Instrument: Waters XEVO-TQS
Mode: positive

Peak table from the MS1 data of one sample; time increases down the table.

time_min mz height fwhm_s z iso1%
8.17 452.870 1.1e7 14 - -
8.17 452.996 1.0e7 10 - -
8.17 453.122 1.0e7 10 - -
8.17 452.807 1.0e7 14 - -
8.17 452.681 1.0e7 10 - -
8.17 453.059 9.9e6 8 - -
8.17 452.618 9.9e6 12 - -
8.17 452.933 9.3e6 8 - -
8.17 453.185 9.2e6 10 - -
8.17 452.744 9.1e6 8 2 66
8.17 486.768 8.5e6 178 - -
8.17 452.555 8.2e6 8 - -
8.17 239.905 7.8e6 193 - -
8.17 244.126 5.5e6 10 - -
8.21 239.842 7.6e6 193 - -
8.21 182.505 4.5e6 231 - -
8.27 458.478 2.6e7 182 - -
8.27 141.991 2.3e7 18 - -
8.27 141.928 1.9e7 18 - -
8.27 457.659 1.9e7 182 - -
8.27 141.613 1.8e7 18 - -
8.27 142.180 1.8e7 18 - -
8.27 94.420 1.6e7 28 - -
8.27 458.667 1.4e7 184 1 30
8.27 142.243 1.4e7 18 - -
8.27 95.302 1.2e7 28 - -
8.27 486.894 8.2e6 164 - -
8.27 305.622 5.0e6 130 - -
8.27 188.617 4.4e6 24 - -
8.31 408.954 5.1e6 62 - -
8.31 240.472 3.8e6 104 - -
8.31 188.806 3.7e6 22 - -
8.34 459.423 1.0e7 182 - -
8.34 410.718 3.8e6 18 - -
8.37 458.163 3.4e7 184 - -
8.37 334.416 1.6e7 197 - -
8.37 240.346 6.4e6 187 - -
8.37 408.765 5.9e6 42 2 76
8.37 182.694 5.6e6 261 - -
8.37 409.206 5.5e6 38 - -
8.37 408.576 5.4e6 46 - -
8.37 409.080 5.4e6 42 - -
8.37 408.702 5.0e6 46 - -
8.37 409.143 4.9e6 46 - -
8.37 408.513 4.6e6 38 - -
8.37 327.233 4.6e6 158 - -
8.37 408.450 4.3e6 12 - -
8.37 182.442 4.1e6 257 - -
8.37 183.135 3.9e6 255 - -
8.37 325.847 3.9e6 158 - -
8.37 188.743 3.8e6 22 - -
8.37 188.680 3.4e6 30 - -
8.41 333.597 4.4e7 195 - -
8.41 240.031 8.1e6 191 - -
8.41 225.917 5.2e6 20 - -
8.41 225.980 5.0e6 12 - -
8.41 326.099 4.9e6 180 - -
8.41 245.197 4.7e6 12 - -
8.41 388.414 4.2e6 108 - -
8.41 345.947 3.8e6 114 - -
8.41 245.260 3.7e6 8 - -
8.44 225.791 4.7e6 20 - -
8.44 327.296 4.0e6 126 - -
8.44 226.169 3.8e6 18 - -
8.44 268.384 3.3e6 14 - -
8.47 362.391 1.2e7 178 - -
8.47 226.043 4.5e6 20 - -
8.47 226.106 4.3e6 20 - -
8.47 410.781 3.9e6 38 - -
8.47 430.188 3.4e6 16 - -
8.47 411.159 3.0e6 42 - -
8.51 225.854 4.5e6 12 - -
8.51 226.232 4.2e6 12 - -
8.51 388.477 3.9e6 22 - -
8.51 225.539 3.9e6 12 - -
8.51 306.063 3.7e6 30 - -
8.51 411.033 3.6e6 38 - -
8.51 225.476 3.5e6 8 - -
8.54 325.910 4.4e6 164 - -
8.54 268.132 4.2e6 146 - -
8.54 273.677 3.3e6 16 - -
8.57 125.168 4.3e6 14 - -
8.57 214.891 3.8e6 20 - -
8.57 429.999 3.7e6 34 - -
8.57 393.391 3.5e6 26 - -
8.57 375.875 3.2e6 50 - -
8.61 334.227 2.3e7 191 - -
8.61 326.288 7.3e6 160 - -
8.61 411.096 4.2e6 14 - -
8.61 124.727 4.0e6 10 - -
8.61 273.992 3.5e6 14 - -
8.64 412.230 4.7e6 12 - -
8.64 113.701 4.0e6 136 - -
8.64 239.527 4.0e6 176 - -
8.64 430.314 3.7e6 20 - -
8.64 305.937 3.4e6 78 - -
8.64 306.126 3.4e6 86 - -
8.64 410.907 3.1e6 44 - -
8.67 487.525 6.3e6 172 - -
8.67 172.802 5.7e6 14 - -
8.67 172.676 5.5e6 20 - -
8.67 182.379 4.4e6 120 - -
8.67 412.294 3.4e6 12 - -
8.67 345.758 3.3e6 66 - -
8.67 305.748 2.8e6 20 - -
8.71 172.739 7.0e6 10 - -
8.71 173.054 5.5e6 14 - -
8.71 172.991 5.3e6 14 - -
8.71 172.928 4.8e6 24 - -
8.71 172.865 4.5e6 20 - -
8.71 331.392 4.3e6 64 - -
8.71 172.550 4.1e6 10 - -
8.71 172.613 4.0e6 12 - -
8.71 173.117 4.0e6 8 - -
8.71 305.685 3.9e6 170 - -
8.71 387.595 3.4e6 84 - -
8.71 172.424 3.4e6 12 - -
8.71 362.707 3.4e6 40 - -
8.71 459.738 3.4e6 150 - -
8.71 375.623 3.3e6 14 - -
8.71 240.976 2.8e6 10 - -
8.71 233.037 2.8e6 18 - -
8.74 359.430 6.1e6 66 - -
8.74 387.658 5.3e6 114 - -
8.74 244.000 4.8e6 38 - -
8.74 243.937 4.6e6 10 - -
8.74 243.811 4.5e6 36 - -
8.74 244.126 4.5e6 24 - -
8.74 459.864 4.3e6 28 - -
8.74 243.622 4.3e6 10 - -
8.74 243.748 4.2e6 14 - -
8.74 244.189 4.1e6 10 - -
8.74 263.911 4.0e6 24 - -
8.74 264.163 3.8e6 10 - -
8.74 375.938 3.6e6 54 - -
8.74 430.062 3.6e6 32 - -
8.74 243.559 3.5e6 14 - -
8.74 267.628 3.3e6 146 - -
8.74 244.252 3.0e6 14 - -
8.74 376.190 2.9e6 40 - -
8.74 375.749 2.9e6 44 - -
8.74 319.042 2.7e6 12 - -
8.74 374.678 2.6e6 24 - -
8.77 263.218 8.9e6 16 - -
8.77 240.157 7.5e6 191 - -
8.77 263.470 4.3e6 14 - -
8.77 487.651 3.9e6 150 - -
8.77 317.719 3.6e6 12 - -
8.77 346.010 3.3e6 108 - -
8.77 318.160 3.1e6 24 - -
8.77 317.845 3.1e6 14 - -
8.77 345.695 2.9e6 98 - -
8.81 392.761 7.3e6 16 2 60
8.81 392.887 7.0e6 22 - -
8.81 392.824 6.7e6 16 - -
8.81 393.076 6.7e6 22 - -
8.81 392.950 6.6e6 30 - -
8.81 393.139 6.4e6 24 - -
8.81 392.698 6.3e6 18 - -
8.81 393.013 6.1e6 38 - -
8.81 392.635 6.0e6 18 - -
8.81 392.572 5.9e6 32 - -
8.81 393.202 5.4e6 16 - -
8.81 392.446 5.2e6 34 - -
8.81 392.509 4.9e6 32 - -
8.81 392.383 4.3e6 16 - -
8.81 317.656 3.3e6 10 - -
8.81 374.930 3.1e6 18 - -
8.81 376.064 3.0e6 46 - -
8.81 240.913 2.7e6 10 - -
8.84 182.316 3.2e6 219 - -
8.84 306.189 2.9e6 116 - -
8.84 362.770 2.5e6 90 - -
8.84 188.806 2.5e6 16 - -
8.87 268.195 4.1e6 160 - -
8.87 460.242 3.4e6 66 - -
8.87 320.807 3.0e6 14 - -
8.87 376.001 2.9e6 24 - -
8.91 268.069 4.5e6 164 - -
8.91 124.601 4.4e6 18 - -
8.91 267.817 4.4e6 148 - -
8.91 124.475 4.0e6 12 - -
8.91 362.644 3.7e6 116 - -
8.91 334.731 3.1e6 70 - -
8.94 123.845 4.3e7 10 - -
8.94 124.034 4.2e7 12 - -
8.94 123.782 4.1e7 12 - -
8.94 124.160 4.0e7 10 - -
8.94 123.971 4.0e7 12 - -
8.94 123.908 4.0e7 12 - -
8.94 124.097 4.0e7 12 - -
8.94 123.656 3.7e7 12 - -
8.94 123.719 3.7e7 12 - -
8.94 123.593 3.4e7 10 - -
8.94 124.223 3.0e7 12 - -
8.94 123.530 3.0e7 12 - -
8.94 123.467 2.4e7 12 - -
8.94 124.286 1.9e7 12 - -
8.94 123.404 1.8e7 10 - -
8.94 124.349 1.2e7 8 - -
8.94 124.412 5.6e6 14 - -
8.94 125.042 5.4e6 36 - -
8.94 124.664 5.3e6 26 - -
8.94 267.880 4.4e6 104 - -
8.94 124.727 4.4e6 22 - -
8.94 125.168 4.3e6 26 - -
8.94 125.231 4.1e6 16 - -
8.94 124.538 4.0e6 22 - -
8.94 131.343 3.7e6 76 - -
8.94 306.063 3.3e6 84 - -
8.94 305.874 3.2e6 148 - -
8.94 327.359 2.9e6 154 - -
8.94 114.835 2.7e6 203 - -
8.97 331.455 3.1e7 154 - -
9.01 410.970 2.9e6 12 - -
9.01 410.718 2.7e6 18 - -
9.01 459.927 2.6e6 120 - -
9.01 306.000 2.6e6 130 - -
9.01 411.096 2.4e6 18 - -
9.04 244.693 4.6e6 14 - -
9.04 245.071 4.5e6 10 - -
9.04 244.567 3.8e6 20 - -
9.04 245.260 3.1e6 10 - -
9.04 460.053 2.7e6 126 - -
9.04 91.018 2.6e6 30 - -
9.04 410.844 2.4e6 10 - -
9.04 345.631 2.4e6 130 - -
9.07 261.012 9.0e6 10 - -
9.07 260.949 8.6e6 14 - -
9.07 260.886 8.5e6 12 - -
9.07 260.823 7.6e6 14 2 47
9.07 260.760 7.5e6 16 - -
9.07 260.571 7.5e6 12 - -
9.07 261.075 7.2e6 14 - -
9.07 261.138 7.1e6 14 - -
9.07 261.201 7.0e6 16 - -
9.07 260.634 6.9e6 28 - -
9.07 260.508 6.6e6 16 - -
9.07 260.445 5.6e6 14 - -
9.07 261.264 5.1e6 14 - -
9.07 298.817 4.0e6 16 - -
9.07 299.006 3.2e6 8 - -
9.07 298.691 3.1e6 22 - -
9.07 299.132 3.0e6 18 - -
9.07 298.754 3.0e6 26 - -
9.07 487.714 3.0e6 120 2 76
9.07 115.024 2.9e6 215 - -
9.07 298.502 2.8e6 12 - -
9.07 298.628 2.7e6 10 - -
9.07 346.388 2.5e6 110 - -
9.07 298.565 2.5e6 12 - -
9.07 184.962 2.5e6 18 - -
9.07 488.029 2.5e6 48 - -
9.07 347.837 2.5e6 28 - -
9.11 260.697 7.4e6 14 - -
9.11 460.494 2.9e6 78 - -
9.11 240.598 2.7e6 14 - -
9.11 487.903 2.6e6 104 - -
9.11 184.773 2.2e6 14 - -
9.11 375.560 2.1e6 16 - -
9.14 239.590 6.2e6 193 - -
9.14 325.784 4.3e6 106 - -
9.14 388.477 3.5e6 120 - -
9.14 306.315 2.8e6 134 - -
9.14 374.048 2.1e6 20 - -
9.18 374.111 2.4e6 46 - -
9.18 408.576 2.1e6 32 - -
9.21 388.540 3.2e6 108 - -
9.21 114.898 3.0e6 182 - -
9.21 401.960 2.7e6 38 - -
9.21 91.081 2.5e6 146 - -
9.24 306.252 3.2e6 124 - -
9.24 90.766 2.5e6 104 - -
9.24 402.338 2.4e6 44 - -
9.24 347.711 2.0e6 56 - -
9.28 113.512 3.2e6 114 - -
9.28 114.772 2.8e6 207 - -
9.28 188.806 2.7e6 20 - -
9.31 373.796 3.1e6 46 - -
9.31 227.933 2.4e6 136 - -
9.31 335.109 2.3e6 120 - -
9.31 488.092 2.3e6 112 - -
9.31 166.816 2.2e6 14 - -
9.34 459.990 2.9e6 120 - -
9.34 488.533 2.3e6 14 - -
9.34 279.032 2.0e6 16 - -
9.34 240.661 2.0e6 36 - -
9.38 346.262 3.3e6 94 - -
9.38 488.407 2.0e6 24 - -
9.38 374.174 1.9e6 24 - -
9.38 401.708 1.8e6 22 - -
9.38 227.996 1.7e6 14 - -
9.41 140.731 3.9e6 54 - -
9.41 401.834 2.3e6 122 - -
9.41 348.341 2.2e6 16 - -
9.41 257.862 2.2e6 10 - -
9.41 124.349 2.2e6 14 - -
9.41 228.059 1.9e6 24 - -
9.44 141.109 3.9e6 26 - -
9.44 460.368 2.7e6 134 - -
9.44 227.744 2.3e6 26 - -
9.44 402.212 2.3e6 28 - -
9.44 140.479 2.3e6 36 - -
9.44 115.150 2.3e6 40 - -
9.44 257.736 2.2e6 16 - -
9.44 334.983 2.2e6 44 - -
9.44 345.568 2.0e6 70 - -
9.44 408.765 2.0e6 30 - -
9.44 389.359 1.7e6 24 - -
9.44 409.143 1.6e6 18 - -
9.48 123.782 6.3e6 28 - -
9.48 140.794 4.6e6 30 - -
9.48 140.857 4.1e6 32 - -
9.48 140.605 3.9e6 30 - -
9.48 140.983 3.9e6 38 - -
9.48 141.235 3.1e6 28 - -
9.48 123.467 2.8e6 44 - -
9.48 124.916 2.6e6 78 - -
9.48 141.298 2.5e6 32 - -
9.48 114.268 2.2e6 20 - -
9.48 388.792 2.0e6 12 - -
9.48 166.879 1.8e6 20 - -
9.51 141.172 4.3e6 32 - -
9.51 140.542 3.6e6 36 - -
9.51 141.046 3.6e6 38 - -
9.51 347.900 2.8e6 54 - -
9.51 240.598 2.4e6 52 - -
9.51 408.828 2.1e6 56 - -
9.51 376.001 1.9e6 14 - -
9.51 188.554 1.7e6 12 - -
9.51 139.093 1.6e6 22 - -
9.51 211.929 1.5e6 16 - -
9.54 114.961 3.2e6 100 - -
9.54 124.286 3.0e6 40 - -
9.54 348.026 2.4e6 118 - -
9.54 183.198 2.3e6 191 - -
9.54 460.620 2.0e6 32 - -
9.54 374.237 1.8e6 40 - -
9.54 317.971 1.5e6 12 - -
9.58 305.748 2.7e6 126 - -
9.58 90.703 2.4e6 118 - -
9.58 90.640 2.3e6 116 - -
9.58 90.955 2.3e6 122 - -
9.58 140.416 2.3e6 24 - -
9.58 347.648 2.0e6 94 - -
9.61 268.258 3.8e6 166 - -
9.61 138.967 2.8e6 22 - -
9.61 91.018 2.4e6 116 - -
9.61 347.837 2.2e6 12 - -
9.61 82.890 2.1e6 14 - -
9.61 138.526 1.8e6 12 - -
9.64 348.152 2.9e6 124 - -
9.64 240.913 2.0e6 34 - -
9.64 408.702 2.0e6 20 - -
9.64 138.904 1.9e6 26 - -
9.64 82.953 1.8e6 14 - -
9.64 96.059 1.7e6 18 - -
9.64 408.639 1.5e6 26 - -
9.68 90.892 2.6e6 126 - -
9.68 240.535 2.6e6 104 - -
9.68 327.485 2.2e6 90 - -
9.68 409.080 2.2e6 52 - -
9.68 139.030 2.0e6 32 - -
9.68 389.170 1.7e6 32 - -
9.68 402.401 1.6e6 20 - -
9.68 306.441 1.4e6 28 - -
9.71 374.048 2.1e6 20 - -
9.71 138.778 2.0e6 36 - -
9.71 402.149 1.9e6 120 - -
9.71 82.638 1.8e6 16 - -
9.74 140.920 3.7e6 38 - -
9.74 90.829 2.6e6 114 - -
9.74 123.404 2.4e6 28 - -
9.74 402.275 2.2e6 90 - -
9.74 328.115 2.1e6 22 - -
9.74 240.724 1.7e6 18 - -
9.74 374.363 1.7e6 26 - -
9.74 91.207 1.6e6 42 - -
9.78 402.086 2.7e6 94 - -
9.78 138.841 2.4e6 30 - -
9.78 305.811 2.4e6 148 - -
9.78 460.116 2.3e6 136 2 85
9.78 457.533 2.2e6 80 - -
9.78 303.416 2.0e6 36 - -
9.78 95.807 1.8e6 16 - -
9.81 460.179 3.0e6 128 - -
9.81 488.281 2.4e6 76 - -
9.81 373.922 2.1e6 30 - -
9.81 96.626 1.8e6 44 - -
9.81 149.867 1.8e6 20 - -
9.84 125.105 2.6e6 94 - -
9.84 306.378 2.5e6 96 - -
9.84 125.231 2.4e6 22 - -
9.84 114.457 1.8e6 178 - -
9.88 240.976 1.9e6 18 - -
9.88 327.737 1.9e6 50 - -
9.88 97.004 1.8e6 104 - -
9.88 83.016 1.6e6 30 - -
9.88 211.992 1.6e6 82 - -
9.91 267.565 2.5e6 110 - -
